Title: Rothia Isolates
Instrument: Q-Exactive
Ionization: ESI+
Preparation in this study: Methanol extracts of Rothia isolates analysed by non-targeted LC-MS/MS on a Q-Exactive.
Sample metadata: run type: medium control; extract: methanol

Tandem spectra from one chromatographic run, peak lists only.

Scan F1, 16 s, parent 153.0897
**s (above 25% of base peak)** 110.072
**m (5-25%)** 111.082, 126.042
**w (below 5%)** 83.062, 94.053, 107.087, 111.045, 111.075, 153.091

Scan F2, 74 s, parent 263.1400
**s (above 25% of base peak)** 86.097
**m (5-25%)** 87.100, 150.058, 203.081, 245.092, 263.142
**w (below 5%)** 104.053, 133.032, 169.133, 175.086, 246.095

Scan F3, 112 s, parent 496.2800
**s (above 25% of base peak)** 183.149, 266.113, 351.202
**m (5-25%)** 86.097, 183.076, 184.153, 211.144, 238.118, 263.139, 267.116, 328.223, 352.205, 379.197
**w (below 5%)** 380.200

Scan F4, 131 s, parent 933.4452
**s (above 25% of base peak)** 933.445
**m (5-25%)** 273.118, 427.193, 501.247, 655.319
**w (below 5%)** 86.097, 296.103, 330.145, 365.199, 381.186, 383.211, 428.195, 656.324, 671.318

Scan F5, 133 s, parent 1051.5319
**s (above 25% of base peak)** 155.081, 229.155, 383.228
**m (5-25%)** 127.088, 136.078, 217.133, 230.158, 245.132, 277.159, 286.176, 305.155, 361.176, 384.231, 627.350

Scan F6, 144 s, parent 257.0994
**s (above 25% of base peak)** 257.099
**m (5-25%)** 143.082, 211.145
**w (below 5%)** 83.087, 84.961, 86.098, 87.045, 95.087, 111.081, 121.102, 133.087, 155.071, 212.149, 223.136

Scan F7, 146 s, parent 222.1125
**s (above 25% of base peak)** 113.965, 119.049, 131.974, 141.959, 155.975, 156.983, 159.969, 177.959, 178.125, 200.972, 222.116
**m (5-25%)** 91.056, 163.041, 163.078

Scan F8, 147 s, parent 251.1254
**s (above 25% of base peak)** 130.086, 212.092, 251.129
**m (5-25%)** 86.061, 103.077, 104.108, 111.045, 120.082, 173.083, 211.147, 217.110, 233.166, 247.089
**w (below 5%)** 234.124

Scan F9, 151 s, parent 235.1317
**s (above 25% of base peak)** 235.130
**m (5-25%)** 87.045, 90.978, 111.046, 130.088, 155.072, 173.082, 179.108, 213.923, 217.109
**w (below 5%)** 86.061, 149.061, 177.056, 189.045

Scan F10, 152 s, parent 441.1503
**s (above 25% of base peak)** 87.045, 119.050, 172.099, 441.150
**m (5-25%)** 86.098, 120.053, 130.088, 202.109, 212.093, 254.102, 279.793, 305.102, 347.968, 375.213

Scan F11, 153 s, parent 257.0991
**s (above 25% of base peak)** 81.071, 84.961, 87.045, 93.071, 95.087, 97.066, 107.087, 109.102, 135.118, 142.124, 221.157, 228.088, 234.965, 239.167

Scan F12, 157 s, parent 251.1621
**s (above 25% of base peak)** 130.086, 212.089, 251.166
**m (5-25%)** 81.071, 89.061, 95.087, 103.076, 104.108, 109.102, 123.118, 211.147, 217.108, 229.077, 234.124

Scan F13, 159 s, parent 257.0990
**s (above 25% of base peak)** 257.099
**m (5-25%)** 81.071, 87.045, 95.087, 142.161, 221.156, 223.172
**w (below 5%)** 83.086, 84.961, 85.066, 97.102, 109.102, 121.102, 240.271

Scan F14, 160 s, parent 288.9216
**s (above 25% of base peak)** 90.977, 220.935
**m (5-25%)** 86.098, 116.072, 227.167, 249.150, 267.061
**w (below 5%)** 81.071, 87.045, 95.087, 110.072, 203.061, 249.113, 251.153

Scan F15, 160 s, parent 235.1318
**s (above 25% of base peak)** 173.081, 213.925, 217.107, 235.131
**m (5-25%)** 86.061, 87.045, 90.978, 111.045, 130.088, 155.072, 163.040, 177.057, 179.109, 189.046

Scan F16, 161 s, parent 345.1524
**s (above 25% of base peak)** 345.152
**m (5-25%)** 87.045, 116.072, 335.154
**w (below 5%)** 80.949, 86.097, 89.061, 90.977, 172.101, 200.955, 226.219, 241.238, 248.944, 315.043

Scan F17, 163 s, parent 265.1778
**s (above 25% of base peak)** 265.182
**m (5-25%)** 119.050, 158.081, 224.125
**w (below 5%)** 87.045, 93.071, 95.087, 107.087, 109.102, 121.103, 158.070, 225.046, 226.108, 233.133

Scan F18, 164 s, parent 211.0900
**s (above 25% of base peak)** 130.086, 211.086
**m (5-25%)** 193.076
**w (below 5%)** 86.097, 88.076, 131.090, 169.076

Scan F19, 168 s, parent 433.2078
**s (above 25% of base peak)** 155.070, 433.207
**m (5-25%)** 76.041, 90.978, 111.046, 156.076, 173.083, 217.110, 389.188, 414.308
**w (below 5%)** 83.050, 89.061, 321.262, 415.309

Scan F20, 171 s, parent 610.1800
**s (above 25% of base peak)** 89.060, 91.058, 133.087, 239.094, 285.010, 299.062, 355.069, 356.070, 409.160
**m (5-25%)** 87.045, 167.055, 357.075, 373.079, 419.003

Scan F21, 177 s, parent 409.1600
**s (above 25% of base peak)** 409.162
**w (below 5%)** 80.949, 98.003, 130.088, 135.922

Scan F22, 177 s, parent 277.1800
**s (above 25% of base peak)** 149.023, 277.177
**m (5-25%)** 80.948, 87.045, 91.055, 95.087, 105.071, 172.099, 173.083, 219.059, 233.135
**w (below 5%)** 204.046, 233.111, 251.120

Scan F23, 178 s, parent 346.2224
**s (above 25% of base peak)** 80.949, 87.046, 90.978, 113.060, 234.153
**m (5-25%)** 81.071, 83.087, 86.098, 105.071, 110.099, 261.330, 293.218, 328.228, 329.175

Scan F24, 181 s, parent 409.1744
**s (above 25% of base peak)** 409.173
**w (below 5%)** 80.949, 90.978, 102.005, 129.872, 146.838, 192.246, 273.147

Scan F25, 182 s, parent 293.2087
**s (above 25% of base peak)** 87.045, 149.023, 172.097, 254.100
**m (5-25%)** 90.977, 95.087, 113.061, 158.966, 186.115, 194.082, 247.170, 249.082, 249.149, 272.094

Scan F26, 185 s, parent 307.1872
**s (above 25% of base peak)** 80.948, 146.998, 172.099, 186.115, 268.118, 286.114
**m (5-25%)** 81.071, 87.045, 101.061, 109.103, 121.102, 285.142, 289.219, 303.150

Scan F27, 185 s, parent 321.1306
**s (above 25% of base peak)** 321.130
**m (5-25%)** 249.110, 251.125
**w (below 5%)** 87.045, 95.087, 109.102, 113.061, 155.072, 173.082, 217.107, 234.159, 299.158, 303.234, 317.169

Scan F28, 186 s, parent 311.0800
**s (above 25% of base peak)** 128.986, 146.996, 311.080
**m (5-25%)** 83.086, 84.961, 95.087, 110.977, 165.007, 201.007, 219.018, 265.074, 266.915, 283.090, 293.215

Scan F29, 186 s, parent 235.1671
**s (above 25% of base peak)** 235.167
**m (5-25%)** 81.071, 90.978, 107.087, 109.103, 121.103, 135.118, 146.997, 173.083, 179.109
**w (below 5%)** 95.087, 155.072, 177.166, 219.178

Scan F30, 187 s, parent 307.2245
**s (above 25% of base peak)** 81.071, 101.061, 109.102, 123.118, 172.099, 186.115, 261.187, 268.119, 286.115, 289.220
**m (5-25%)** 87.045, 107.087, 263.165, 291.202

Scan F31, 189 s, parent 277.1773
**s (above 25% of base peak)** 277.177
**m (5-25%)** 80.948, 87.045, 95.087, 149.023, 172.097, 261.184
**w (below 5%)** 81.071, 91.056, 109.103, 121.103, 204.047, 233.136, 235.171

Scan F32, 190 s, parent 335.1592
**s (above 25% of base peak)** 80.949, 87.045, 90.978, 109.102, 121.102, 135.119, 233.157, 289.182, 289.216, 291.198, 293.213, 301.218, 317.214, 319.232

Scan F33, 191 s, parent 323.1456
**s (above 25% of base peak)** 323.146
**m (5-25%)** 217.107, 251.125
**w (below 5%)** 81.071, 95.087, 107.086, 109.102, 111.045, 123.118, 155.072, 173.083, 277.220, 305.213, 307.231

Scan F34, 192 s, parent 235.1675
**s (above 25% of base peak)** 235.168
**m (5-25%)** 81.071, 85.066, 89.061, 90.978, 95.087, 107.087, 109.103, 111.045, 119.049, 155.072, 163.150, 165.129, 173.083

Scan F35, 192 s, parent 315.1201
**s (above 25% of base peak)** 149.060, 315.120
**m (5-25%)** 81.070, 83.087, 87.045, 95.087, 109.103, 121.103, 123.118, 133.103, 225.046, 275.165, 279.232, 297.190

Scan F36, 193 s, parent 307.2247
**s (above 25% of base peak)** 307.229
**m (5-25%)** 172.100, 186.115, 268.119
**w (below 5%)** 81.071, 87.045, 90.978, 95.087, 101.061, 107.087, 133.102, 261.188, 263.166, 289.219

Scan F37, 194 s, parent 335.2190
**s (above 25% of base peak)** 83.087, 95.087, 109.102, 289.182, 291.198, 291.232, 301.221, 313.175, 317.215, 319.231, 331.183
**m (5-25%)** 81.071, 123.082, 289.219

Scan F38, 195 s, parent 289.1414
**s (above 25% of base peak)** 90.977, 289.142
**m (5-25%)** 220.934, 249.109, 249.183
**w (below 5%)** 83.087, 87.045, 95.087, 109.103, 172.098, 243.178, 249.149, 267.063, 271.173

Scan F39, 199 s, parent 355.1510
**s (above 25% of base peak)** 90.977, 213.141, 220.934, 355.151
**m (5-25%)** 87.045, 89.061, 109.102, 218.871, 288.927, 308.900, 309.905, 315.194
**w (below 5%)** 81.071, 119.051

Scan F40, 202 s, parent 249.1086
**s (above 25% of base peak)** 81.071, 86.061, 87.045, 95.087, 107.087, 109.103, 133.102, 135.119, 137.098, 209.156, 249.111
**m (5-25%)** 121.103, 123.118, 231.214

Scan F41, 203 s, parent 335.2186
**s (above 25% of base peak)** 87.045, 90.978, 95.087, 121.102, 255.214, 289.219, 293.213, 301.221, 319.231
**m (5-25%)** 80.949, 81.071, 291.236, 313.170, 317.217

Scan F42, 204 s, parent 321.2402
**s (above 25% of base peak)** 95.086, 107.087, 109.103, 121.102, 123.118, 149.134, 155.072, 173.083, 185.156, 217.110, 251.125, 275.202, 277.182, 303.237

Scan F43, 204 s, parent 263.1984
**s (above 25% of base peak)** 81.071, 85.066, 87.045, 95.087, 107.087, 109.103, 121.102, 123.118, 128.955, 133.102, 135.118, 147.118, 173.135, 247.209

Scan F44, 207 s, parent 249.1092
**s (above 25% of base peak)** 81.071, 95.087, 249.113
**m (5-25%)** 86.061, 87.045, 105.071, 107.086, 109.102, 115.076, 119.087, 121.102, 133.102, 151.113, 193.124

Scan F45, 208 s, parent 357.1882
**s (above 25% of base peak)** 327.177
**m (5-25%)** 81.071, 83.087, 87.046, 90.977, 95.087, 109.103, 185.156, 220.935, 312.330, 315.190, 317.208, 323.263, 328.181

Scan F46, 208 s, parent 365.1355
**s (above 25% of base peak)** 319.230, 325.218, 343.163, 365.135
**m (5-25%)** 83.087, 90.978, 95.087, 97.102, 109.102, 121.102, 303.234, 319.194, 321.246, 325.180

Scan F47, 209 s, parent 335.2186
**s (above 25% of base peak)** 261.184, 319.227, 335.223
**m (5-25%)** 90.978, 95.087, 135.119, 289.214, 291.198, 291.235, 293.214, 301.221, 317.215
**w (below 5%)** 121.102, 320.236

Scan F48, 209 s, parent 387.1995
**s (above 25% of base peak)** 327.177, 387.200
**m (5-25%)** 95.087, 155.072, 185.157, 357.187, 358.197
**w (below 5%)** 81.071, 83.087, 87.045, 89.061, 90.978, 105.071, 328.184

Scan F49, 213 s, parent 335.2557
**s (above 25% of base peak)** 95.087, 107.087, 109.102, 121.103, 233.157, 289.214, 290.222, 301.221, 319.226
**m (5-25%)** 97.102, 135.118, 261.189, 291.196, 293.211

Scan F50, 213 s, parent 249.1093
**s (above 25% of base peak)** 81.071, 95.087, 135.118, 191.182, 249.113
**m (5-25%)** 86.061, 87.045, 109.103, 121.103, 123.118, 147.119, 149.134, 175.150, 231.213

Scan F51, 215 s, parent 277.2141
**s (above 25% of base peak)** 149.023
**m (5-25%)** 95.086
**w (below 5%)** 80.949, 81.070, 87.044, 105.071, 109.103, 121.102, 133.103, 172.097

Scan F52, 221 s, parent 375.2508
**s (above 25% of base peak)** 375.250
**w (below 5%)** 81.071, 90.978, 95.087, 109.102, 249.112, 315.195, 329.215, 331.226, 331.265, 333.245, 335.224, 335.257, 336.127

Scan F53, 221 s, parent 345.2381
**s (above 25% of base peak)** 345.238
**m (5-25%)** 87.045, 90.978, 281.247, 299.196
**w (below 5%)** 81.071, 85.066, 95.087, 97.102, 109.102, 282.253, 300.203, 301.218, 305.212

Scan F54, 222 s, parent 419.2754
**s (above 25% of base peak)** 419.275
**w (below 5%)** 80.949, 87.045, 90.978, 141.115, 148.984, 158.965, 202.109, 216.925, 293.141, 339.223, 357.236, 373.277, 375.253

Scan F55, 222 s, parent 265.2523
**s (above 25% of base peak)** 81.070, 83.086, 95.086, 97.103, 98.986, 107.086, 109.101, 111.117, 121.103, 123.117, 135.119, 149.132, 158.081, 247.242

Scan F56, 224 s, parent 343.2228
**s (above 25% of base peak)** 343.223
**m (5-25%)** 81.071, 87.045, 95.087, 163.078, 281.247, 301.140, 302.144, 307.264
**w (below 5%)** 83.087, 97.103, 105.035, 109.103, 299.201

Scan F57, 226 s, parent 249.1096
**s (above 25% of base peak)** 81.071, 86.061, 87.045, 95.087, 121.102, 209.190, 249.113
**m (5-25%)** 90.978, 109.102, 113.061, 123.118, 137.134, 151.113, 171.114

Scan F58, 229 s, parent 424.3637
**s (above 25% of base peak)** 89.060, 133.088, 407.336
**m (5-25%)** 85.102, 90.978, 97.102, 177.114, 239.153, 357.243, 365.197, 408.345
**w (below 5%)** 95.087, 151.098, 379.286

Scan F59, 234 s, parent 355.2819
**s (above 25% of base peak)** 355.282
**m (5-25%)** 90.977, 95.086, 109.103, 308.899, 315.235, 321.278
**w (below 5%)** 81.071, 83.087, 95.017, 123.118, 220.938, 309.905, 315.195

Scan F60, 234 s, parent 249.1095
**s (above 25% of base peak)** 81.071, 87.045, 95.086, 109.103, 249.113
**m (5-25%)** 90.978, 93.071, 97.102, 121.102, 123.118, 135.118, 149.135, 171.115, 179.145
